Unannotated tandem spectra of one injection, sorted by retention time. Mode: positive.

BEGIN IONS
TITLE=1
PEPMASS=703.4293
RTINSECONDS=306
70.0682 23
86.0985 91
136.0788 100
169.1374 26
181.1020 31
183.1521 18
197.1340 24
199.1842 77
227.1812 66
231.1749 68
292.1351 66
390.2463 19
421.1773 31
647.3549 31
END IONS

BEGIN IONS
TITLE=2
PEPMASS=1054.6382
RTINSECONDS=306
136.0787 30
183.1537 18
199.1830 19
227.1816 47
258.1141 24
292.1353 41
405.2227 18
421.1813 43
441.3164 36
518.3061 24
619.3587 17
647.3544 68
648.3588 23
1054.6394 100
END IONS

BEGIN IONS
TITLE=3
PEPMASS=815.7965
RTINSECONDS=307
120.0838 16
183.1531 19
197.1296 14
211.1468 12
217.1383 17
227.1076 23
342.1880 19
473.2832 100
474.2856 28
475.2332 13
583.3364 25
584.3422 13
763.9471 29
764.4453 23
END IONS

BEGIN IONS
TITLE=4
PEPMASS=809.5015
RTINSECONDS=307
211.1495 4
217.1387 4
245.1331 7
279.1770 5
342.1872 6
360.1999 4
376.2299 16
377.2325 4
473.2856 100
474.2894 30
475.2925 5
573.3641 4
638.3650 5
751.4477 7
END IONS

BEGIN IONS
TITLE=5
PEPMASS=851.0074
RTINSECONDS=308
86.1001 29
136.0797 20
169.1377 61
183.1533 33
197.1319 22
211.1486 37
231.1756 67
324.2365 16
338.1437 51
409.2148 42
437.2119 100
438.2129 28
441.3187 35
550.2977 32
END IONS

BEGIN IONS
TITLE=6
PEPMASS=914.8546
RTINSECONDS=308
199.1121 22
227.1074 74
249.1318 24
326.1779 51
340.1683 34
453.2555 54
455.2737 29
475.2317 100
476.2348 24
583.3358 91
584.3388 36
638.3620 32
653.3743 76
654.3762 31
END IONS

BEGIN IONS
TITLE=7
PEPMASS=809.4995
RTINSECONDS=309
211.1486 3
217.1389 4
245.1343 7
279.1777 4
342.1885 7
360.2003 4
376.2315 17
377.2346 4
473.2862 100
474.2898 30
475.2924 6
572.3564 3
638.3648 5
751.4495 7
END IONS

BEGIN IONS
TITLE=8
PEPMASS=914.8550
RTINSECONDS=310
227.1080 62
249.1322 31
326.1783 48
340.1700 40
342.1868 25
453.2558 58
455.2745 35
475.2325 100
476.2367 28
583.3358 89
584.3386 30
638.3642 35
653.3763 83
654.3765 27
END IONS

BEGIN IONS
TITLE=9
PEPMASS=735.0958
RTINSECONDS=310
150.0616 44
169.1376 21
199.1123 34
211.1495 27
227.1082 65
249.1318 30
326.1780 30
342.1892 53
427.2782 22
455.2744 43
475.2326 35
583.3373 100
584.3396 37
638.3636 24
END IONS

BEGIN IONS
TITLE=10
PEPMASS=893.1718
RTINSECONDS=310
169.1375 25
197.1319 28
227.1065 36
296.2016 26
326.1797 24
340.1700 25
453.2562 46
475.2314 51
540.2767 22
566.3412 100
567.3425 26
583.3366 39
602.3546 31
638.3643 28
END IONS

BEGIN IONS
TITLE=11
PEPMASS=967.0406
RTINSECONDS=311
197.1332 35
227.1084 75
235.1501 36
249.1323 26
263.1449 33
296.2036 28
326.1781 47
342.1891 33
455.2747 36
475.2322 90
583.3368 100
584.3400 38
638.3643 40
887.9847 25
END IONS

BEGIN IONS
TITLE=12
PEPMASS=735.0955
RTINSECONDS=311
150.0621 42
199.1121 32
211.1496 34
227.1098 53
245.1347 25
249.1317 37
326.1793 27
342.1895 38
455.2753 43
472.3013 21
475.2318 33
583.3356 100
584.3400 45
638.3608 21
END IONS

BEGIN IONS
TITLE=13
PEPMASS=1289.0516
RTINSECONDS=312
227.1078 30
326.1779 34
455.2747 13
475.2326 100
476.2357 22
583.3359 56
584.3397 19
603.2943 8
638.3646 8
887.9833 11
888.4874 10
1032.6282 12
1057.5604 26
1058.5629 14
END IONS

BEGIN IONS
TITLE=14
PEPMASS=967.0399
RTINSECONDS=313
136.0787 38
169.1370 33
197.1328 40
227.1077 72
245.1329 27
263.1454 29
296.2030 31
326.1780 48
342.1901 37
455.2762 36
475.2323 88
583.3347 100
584.3378 40
638.3665 57
END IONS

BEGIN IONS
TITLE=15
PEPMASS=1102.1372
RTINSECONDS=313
227.1077 32
326.1783 34
342.1883 12
455.2754 12
475.2321 100
476.2353 23
477.2329 9
583.3364 37
584.3375 12
603.2932 10
751.4518 10
1046.6471 8
1057.5587 38
1058.5612 20
END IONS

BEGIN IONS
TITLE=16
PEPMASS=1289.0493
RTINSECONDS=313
227.1089 39
326.1777 36
455.2754 17
475.2325 100
476.2349 23
477.2303 10
555.3439 9
583.3372 54
584.3373 17
638.3625 16
887.9783 10
1032.6228 11
1057.5555 24
1058.5663 14
END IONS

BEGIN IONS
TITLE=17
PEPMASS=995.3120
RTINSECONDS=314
213.1647 32
227.1074 73
249.1325 23
296.2036 26
326.1782 47
342.1883 27
455.2755 39
475.2321 99
476.2363 27
583.3357 100
584.3387 34
638.3641 39
944.5267 27
945.0275 26
END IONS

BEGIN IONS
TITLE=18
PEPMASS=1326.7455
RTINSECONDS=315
227.1079 30
326.1785 30
455.2740 12
475.2325 100
476.2354 25
583.3357 55
584.3394 20
603.2924 10
638.3629 11
944.5269 12
945.0297 14
1032.6287 13
1057.5596 33
1058.5634 19
END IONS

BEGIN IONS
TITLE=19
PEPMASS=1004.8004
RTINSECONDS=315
136.0793 77
185.1693 81
213.1642 100
217.1384 34
227.1072 31
245.1318 25
296.2019 24
326.1777 27
340.1701 38
376.2302 40
453.2551 21
475.2312 41
583.3384 30
638.3605 26
END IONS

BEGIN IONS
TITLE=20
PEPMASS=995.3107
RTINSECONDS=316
136.0793 26
213.1635 32
227.1075 78
249.1326 28
296.2029 34
326.1784 50
342.1880 26
455.2744 38
475.2335 100
476.2342 27
583.3367 100
584.3391 42
638.3633 45
945.0260 29
END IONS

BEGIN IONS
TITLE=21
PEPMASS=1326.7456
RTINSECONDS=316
227.1076 29
326.1788 29
455.2760 14
475.2322 100
476.2343 23
583.3358 51
584.3392 20
603.2955 9
638.3645 10
944.5276 10
945.0293 8
1032.6282 12
1057.5580 26
1058.5610 16
END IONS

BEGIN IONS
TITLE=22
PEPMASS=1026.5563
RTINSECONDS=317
136.0797 21
173.1322 40
197.1339 14
201.1278 87
217.1389 12
227.1082 23
231.1782 13
235.1478 13
300.1968 100
301.2003 25
340.1707 21
463.2658 23
475.2348 31
638.3672 13
END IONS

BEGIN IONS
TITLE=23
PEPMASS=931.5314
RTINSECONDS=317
136.0789 49
143.1217 82
171.1175 46
231.1756 100
233.1337 64
261.1288 41
292.1350 38
441.3181 42
613.8157 42
649.3353 77
649.8340 55
722.8705 45
779.4141 49
779.9131 41
END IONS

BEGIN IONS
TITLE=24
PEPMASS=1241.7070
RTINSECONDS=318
441.3179 82
475.2327 67
583.3359 61
730.9671 69
808.4256 55
864.4679 86
864.9672 66
921.0109 60
921.5112 61
1131.0959 78
1131.5973 91
1132.0946 65
1151.7159 78
1241.7068 100
END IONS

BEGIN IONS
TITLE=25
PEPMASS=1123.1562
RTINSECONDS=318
120.0847 71
136.0790 68
169.1378 70
197.1319 84
211.1484 50
213.1637 53
231.1753 61
310.2184 92
421.1806 58
441.3161 97
730.9682 100
731.4705 64
1008.5611 55
1094.6934 49
END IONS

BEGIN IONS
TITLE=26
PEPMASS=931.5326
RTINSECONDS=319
136.0790 50
143.1213 87
169.1376 45
171.1168 45
231.1752 100
233.1338 68
261.1292 44
613.8159 49
649.3351 91
649.8376 65
722.8687 53
723.3720 43
779.4149 52
779.9128 45
END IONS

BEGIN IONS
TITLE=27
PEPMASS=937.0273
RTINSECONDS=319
86.0990 27
136.0788 27
143.1204 100
171.1171 54
211.1481 27
231.1757 79
233.1346 93
261.1280 47
441.3146 24
613.8171 38
614.3157 22
649.3381 47
649.8364 35
723.3760 22
END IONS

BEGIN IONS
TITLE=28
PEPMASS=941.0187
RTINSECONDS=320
86.0989 19
136.0799 22
143.1210 99
171.1171 48
231.1761 42
233.1326 100
261.1298 41
613.8149 19
614.3157 20
649.3385 24
649.8292 20
898.4928 22
898.7375 17
941.0190 22
END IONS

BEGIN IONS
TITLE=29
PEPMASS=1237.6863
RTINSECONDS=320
441.3161 85
475.2322 100
583.3361 78
649.3365 57
730.9644 66
734.3895 67
807.9233 61
864.4664 84
864.9706 50
921.0111 50
921.5125 54
1131.0973 63
1131.5966 69
1151.7147 71
END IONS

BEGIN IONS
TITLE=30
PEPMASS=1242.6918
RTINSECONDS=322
227.1075 30
326.1783 28
340.1687 16
475.2321 100
476.2363 24
583.3347 65
584.3383 20
638.3647 34
818.4420 16
818.9458 16
1032.6271 25
1057.5608 37
1058.5593 21
1183.6364 13
END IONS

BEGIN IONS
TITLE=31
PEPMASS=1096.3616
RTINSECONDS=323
227.1071 52
326.1783 51
340.1731 24
342.1857 26
453.2544 25
455.2730 26
475.2320 100
476.2363 28
583.3351 72
584.3391 33
638.3635 33
657.3713 43
1032.6354 27
1057.5527 35
END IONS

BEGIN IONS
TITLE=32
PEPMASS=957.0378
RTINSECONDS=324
226.1229 28
227.1079 73
249.1321 28
326.1774 42
340.1687 65
342.1878 24
365.2265 29
453.2560 30
455.2744 33
475.2326 100
476.2361 25
583.3361 84
584.3377 30
638.3640 37
END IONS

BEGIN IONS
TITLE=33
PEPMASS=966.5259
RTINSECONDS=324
217.1374 52
226.1227 52
227.1066 87
235.1512 65
245.1333 43
263.1443 53
326.1779 48
340.1693 99
360.2000 45
365.2250 52
453.2563 53
475.2327 100
540.2730 46
583.3333 45
END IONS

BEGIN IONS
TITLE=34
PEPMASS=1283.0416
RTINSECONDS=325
227.1077 29
326.1777 28
340.1696 13
475.2318 100
476.2348 23
583.3369 40
584.3397 14
603.2914 12
638.3634 19
1032.6333 14
1056.0856 14
1056.5826 14
1057.5626 27
1058.5635 15
END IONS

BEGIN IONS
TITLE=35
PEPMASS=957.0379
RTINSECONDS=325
226.1233 35
227.1076 83
245.1327 27
249.1320 32
326.1778 49
340.1694 78
342.1876 34
365.2258 32
453.2562 37
455.2739 41
475.2317 88
583.3342 100
584.3358 31
638.3632 38
END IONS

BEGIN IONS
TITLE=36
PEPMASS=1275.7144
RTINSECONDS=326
227.1075 31
326.1780 30
340.1690 10
409.2525 11
455.2757 13
475.2320 100
476.2336 23
583.3350 61
584.3365 23
638.3638 27
1032.6278 23
1033.6300 11
1057.5596 34
1058.5613 19
END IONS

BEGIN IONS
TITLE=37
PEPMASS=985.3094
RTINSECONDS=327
213.1643 24
227.1080 72
249.1324 30
326.1780 53
340.1689 60
342.1877 25
453.2538 38
455.2745 36
475.2325 100
476.2350 27
583.3348 98
584.3382 32
620.3534 29
638.3627 36
END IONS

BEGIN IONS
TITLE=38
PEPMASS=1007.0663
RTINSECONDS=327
201.1286 28
227.1082 63
249.1319 28
300.1988 52
326.1777 44
340.1692 46
342.1876 22
453.2541 33
455.2733 31
463.2656 23
475.2316 100
583.3351 79
584.3376 33
638.3632 35
END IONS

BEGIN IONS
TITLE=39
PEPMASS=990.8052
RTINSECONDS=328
136.0791 30
199.1119 24
213.1643 46
226.1228 28
227.1076 60
326.1791 49
340.1700 71
365.2258 25
453.2569 39
455.2715 30
475.2315 100
583.3367 72
609.3517 24
925.0262 24
END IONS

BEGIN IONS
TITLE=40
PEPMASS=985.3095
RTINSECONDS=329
199.1133 30
213.1642 28
227.1073 77
326.1779 45
340.1681 68
342.1892 32
453.2544 39
455.2720 41
475.2325 100
476.2347 32
583.3370 94
584.3375 36
620.3568 29
638.3615 41
END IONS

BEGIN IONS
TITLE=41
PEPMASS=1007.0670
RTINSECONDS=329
201.1266 31
227.1079 63
249.1318 30
300.1983 54
326.1785 58
340.1689 54
342.1881 23
453.2559 34
455.2742 27
475.2314 100
476.2336 29
583.3352 85
584.3360 34
638.3622 34
END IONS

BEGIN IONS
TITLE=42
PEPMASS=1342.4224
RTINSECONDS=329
227.1070 29
300.1980 11
326.1777 32
455.2754 12
475.2312 100
476.2350 23
583.3356 58
584.3396 21
603.2919 12
638.3643 22
1032.6276 24
1033.6293 13
1057.5559 41
1058.5603 24
END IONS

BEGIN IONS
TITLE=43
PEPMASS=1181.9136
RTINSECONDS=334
120.0839 51
136.0787 34
187.1479 100
215.1430 46
231.1753 43
395.2371 25
441.3136 33
526.2797 26
730.9645 45
731.4647 28
1014.2180 28
1145.9597 24
1151.7178 32
1152.7130 25
END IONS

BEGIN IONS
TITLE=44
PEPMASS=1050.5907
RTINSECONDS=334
86.0991 16
120.0835 59
136.0790 25
169.1376 19
183.1531 15
187.1478 100
197.1315 16
215.1436 35
231.1752 29
292.1348 20
296.1664 17
395.2347 19
441.3154 17
730.9647 18
END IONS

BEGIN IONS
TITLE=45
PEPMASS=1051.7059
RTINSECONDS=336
86.0989 16
120.0833 54
136.0787 26
169.1370 18
187.1479 100
188.1516 14
197.1309 15
211.1486 17
215.1425 40
231.1744 22
395.2380 19
441.3137 14
730.9650 19
731.4700 20
END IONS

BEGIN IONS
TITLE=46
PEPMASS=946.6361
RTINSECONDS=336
104.0561 10
120.0832 50
136.0795 24
169.1372 20
183.1542 12
187.1475 100
197.1340 15
211.1480 10
215.1429 30
226.1239 12
231.1756 15
278.1553 18
296.1665 12
395.2359 15
END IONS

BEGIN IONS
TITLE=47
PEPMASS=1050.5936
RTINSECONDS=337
120.0831 50
136.0787 34
169.1368 14
187.1482 100
188.1514 12
211.1485 14
215.1432 33
226.1228 13
231.1747 18
292.1350 12
296.1661 13
395.2372 16
441.3152 14
730.9681 15
END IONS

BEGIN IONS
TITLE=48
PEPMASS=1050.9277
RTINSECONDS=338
120.0838 47
136.0780 21
169.1380 13
183.1531 13
187.1481 100
211.1476 14
215.1427 38
231.1745 17
278.1570 13
296.1667 13
395.2374 15
526.2810 13
730.9676 17
731.4671 13
END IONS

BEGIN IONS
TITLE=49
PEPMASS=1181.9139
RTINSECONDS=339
120.0829 44
136.0780 30
169.1370 22
187.1480 100
215.1442 38
231.1748 33
395.2370 23
441.3157 37
526.2825 25
730.9659 36
731.4637 34
1014.2234 38
1014.5532 33
1151.7146 29
END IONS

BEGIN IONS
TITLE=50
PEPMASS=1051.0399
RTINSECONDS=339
86.0996 16
120.0835 59
136.0793 20
169.1374 21
187.1480 100
197.1338 16
211.1480 17
215.1434 36
226.1218 13
231.1750 28
296.1676 14
395.2380 17
441.3144 15
1014.5551 13
END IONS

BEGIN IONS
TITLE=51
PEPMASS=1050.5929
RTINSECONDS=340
86.1000 17
120.0842 55
136.0785 34
169.1374 15
187.1484 100
197.1332 14
211.1476 14
215.1433 36
231.1749 24
292.1343 16
296.1672 15
395.2358 17
441.3163 15
730.9637 16
END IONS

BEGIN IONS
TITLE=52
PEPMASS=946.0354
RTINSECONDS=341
86.0997 12
120.0836 50
136.0787 21
169.1385 13
187.1478 100
188.1490 11
215.1436 30
226.1238 12
231.1766 18
278.1561 12
296.1654 12
367.2414 12
395.2351 14
526.2811 13
END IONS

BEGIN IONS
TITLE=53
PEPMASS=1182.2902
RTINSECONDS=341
120.0839 69
136.0786 32
187.1474 100
197.1331 27
215.1443 48
231.1751 50
441.3161 37
526.2788 31
730.9698 41
731.4718 41
1014.2216 36
1014.5511 31
1151.7164 47
1152.7200 28
END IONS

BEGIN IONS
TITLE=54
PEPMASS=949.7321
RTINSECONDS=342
86.0995 26
120.0835 68
136.0790 25
169.1368 19
183.1531 17
187.1481 100
188.1518 15
197.1338 17
215.1440 31
226.1234 19
231.1754 17
278.1544 20
296.1659 14
395.2377 22
END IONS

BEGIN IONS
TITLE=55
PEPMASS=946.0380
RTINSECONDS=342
86.0995 12
104.0554 11
120.0838 49
136.0792 28
169.1380 17
183.1538 11
187.1485 100
188.1500 12
211.1482 12
215.1436 25
231.1748 18
278.1553 15
296.1680 10
395.2376 12
END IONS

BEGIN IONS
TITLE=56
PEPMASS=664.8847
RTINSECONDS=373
110.0747 8
115.0891 9
120.0851 20
217.1360 10
227.1078 21
228.1090 8
231.1297 9
245.1326 10
338.6913 12
351.2049 9
582.6800 13
622.0394 100
623.0384 15
647.3968 13
END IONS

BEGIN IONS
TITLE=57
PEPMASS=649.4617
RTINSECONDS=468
649.3271 4
649.4589 100
END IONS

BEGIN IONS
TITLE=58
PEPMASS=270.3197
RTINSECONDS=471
71.0891 9
85.1031 15
270.3202 100
END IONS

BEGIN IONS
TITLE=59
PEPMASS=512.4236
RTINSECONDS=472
89.0622 86
133.0882 100
134.0908 33
169.1975 25
177.1145 28
495.3962 32
END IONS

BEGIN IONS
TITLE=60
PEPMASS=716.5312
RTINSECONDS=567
67.0557 2
109.1005 2
123.1168 3
135.1185 3
165.1711 2
239.2387 5
263.2379 7
306.2851 6
313.2697 3
337.2741 6
575.5060 100
576.5120 36
577.5143 12
578.5182 3
END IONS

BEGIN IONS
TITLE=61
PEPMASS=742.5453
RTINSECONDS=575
120.9680 6
164.0080 7
263.2399 5
265.2559 7
306.2821 6
308.3019 7
337.2765 5
576.5112 5
599.5084 10
600.5077 5
601.5245 100
602.5259 39
603.5371 23
604.5461 5
END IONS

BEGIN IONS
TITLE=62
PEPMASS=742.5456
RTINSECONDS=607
123.1200 5
184.0746 13
263.2357 5
265.2523 5
306.2819 54
307.2841 11
308.2937 6
337.2766 4
598.4949 4
599.5058 5
601.5225 100
602.5258 41
603.5311 15
605.5516 4
END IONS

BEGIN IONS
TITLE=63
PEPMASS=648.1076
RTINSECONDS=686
645.4764 6
645.5461 21
646.5477 14
648.1045 100
END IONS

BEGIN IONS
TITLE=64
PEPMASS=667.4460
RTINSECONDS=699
394.2488 6
423.2707 4
533.3384 4
651.4439 4
667.4509 100
END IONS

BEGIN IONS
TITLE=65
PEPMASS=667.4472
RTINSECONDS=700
135.0057 5
394.2383 5
651.7934 6
667.4468 100
END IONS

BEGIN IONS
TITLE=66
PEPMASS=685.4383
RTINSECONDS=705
683.4343 5
685.4384 100
END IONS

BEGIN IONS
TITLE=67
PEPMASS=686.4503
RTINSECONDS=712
649.4131 3
670.7944 3
671.1207 8
671.4513 6
683.4564 3
686.4510 100
END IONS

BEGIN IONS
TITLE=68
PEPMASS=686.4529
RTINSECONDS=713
481.3128 4
670.7931 4
671.4617 4
683.4384 7
684.4644 3
686.4512 100
END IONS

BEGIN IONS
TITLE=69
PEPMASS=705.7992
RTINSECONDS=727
423.2708 7
510.3271 7
591.3822 4
690.1267 7
690.4539 6
705.8013 100
END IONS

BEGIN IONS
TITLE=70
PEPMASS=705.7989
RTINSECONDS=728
394.2422 7
475.2917 5
690.1314 6
690.4567 7
690.8040 5
705.8026 100
END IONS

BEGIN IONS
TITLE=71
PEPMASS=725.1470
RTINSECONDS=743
452.7901 5
481.3124 5
533.3279 4
539.3533 4
685.4387 14
686.4401 5
687.4696 4
709.8136 9
725.1485 100
END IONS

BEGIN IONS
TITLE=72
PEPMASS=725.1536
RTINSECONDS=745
135.0040 8
685.4404 16
686.4280 6
709.4781 6
709.8116 9
710.1398 11
725.1494 100
END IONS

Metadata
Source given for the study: food metagenome
MS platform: maXis
Study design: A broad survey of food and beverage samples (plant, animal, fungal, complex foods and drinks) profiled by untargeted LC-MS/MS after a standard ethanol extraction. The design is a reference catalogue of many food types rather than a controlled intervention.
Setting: solid material, frozen
Extract: ethanol-water (19:1)
Method: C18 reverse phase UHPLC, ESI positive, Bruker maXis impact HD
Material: Cheese_cow_semi_hard_or_soft
Study: GFOP - Food - Beverage - Data set 1
